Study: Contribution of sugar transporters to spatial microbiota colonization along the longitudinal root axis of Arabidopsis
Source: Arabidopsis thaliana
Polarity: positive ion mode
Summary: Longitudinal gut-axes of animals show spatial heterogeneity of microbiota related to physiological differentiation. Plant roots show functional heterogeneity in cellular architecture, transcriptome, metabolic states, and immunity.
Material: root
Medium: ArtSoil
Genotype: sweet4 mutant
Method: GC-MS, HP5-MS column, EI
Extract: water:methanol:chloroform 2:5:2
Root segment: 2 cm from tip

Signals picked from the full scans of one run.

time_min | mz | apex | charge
22.15 | 489.0 | 1.7e3 | 1
22.16 | 225.0 | 1.1e3 | -
22.17 | 257.0 | 1.7e3 | -
22.17 | 175.0 | 1.2e3 | -
22.17 | 218.1 | 5.2e3 | -
22.18 | 169.0 | 7.9e3 | 1
22.18 | 271.1 | 5.4e3 | 1
22.18 | 243.1 | 4.8e3 | 1
22.18 | 204.0 | 4.2e3 | -
22.18 | 157.0 | 3.4e3 | -
22.18 | 189.0 | 3.2e3 | -
22.18 | 319.1 | 2.6e3 | -
22.18 | 231.0 | 2.4e3 | -
22.18 | 206.0 | 2.0e3 | -
22.18 | 229.0 | 1.8e3 | -
22.18 | 158.0 | 1.7e3 | -
22.18 | 143.0 | 1.6e3 | -
22.18 | 183.0 | 1.3e3 | -
22.18 | 305.1 | 1.2e3 | -
22.18 | 129.0 | 5.6e3 | -
22.18 | 155.0 | 1.6e3 | -
22.18 | 232.0 | 1.3e3 | -
22.18 | 230.0 | 2.7e3 | -
22.18 | 258.1 | 2.0e3 | -
22.18 | 245.0 | 1.8e3 | 1
22.18 | 299.0 | 1.7e3 | -
22.18 | 259.1 | 1.5e3 | -
22.18 | 190.0 | 1.2e3 | -
22.19 | 315.1 | 4.4e3 | 1
22.19 | 108.0 | 1.2e3 | -
22.22 | 137.0 | 1.2e3 | -
22.25 | 156.0 | 2.3e3 | -
22.37 | 157.9 | 1.3e3 | -
22.39 | 315.1 | 2.1e3 | -
22.39 | 316.0 | 1.2e3 | -
22.43 | 110.0 | 1.1e3 | -
22.48 | 146.0 | 1.2e3 | -
22.53 | 158.0 | 1.3e3 | -
22.56 | 295.0 | 1.6e3 | 1
22.59 | 111.1 | 1.2e3 | -
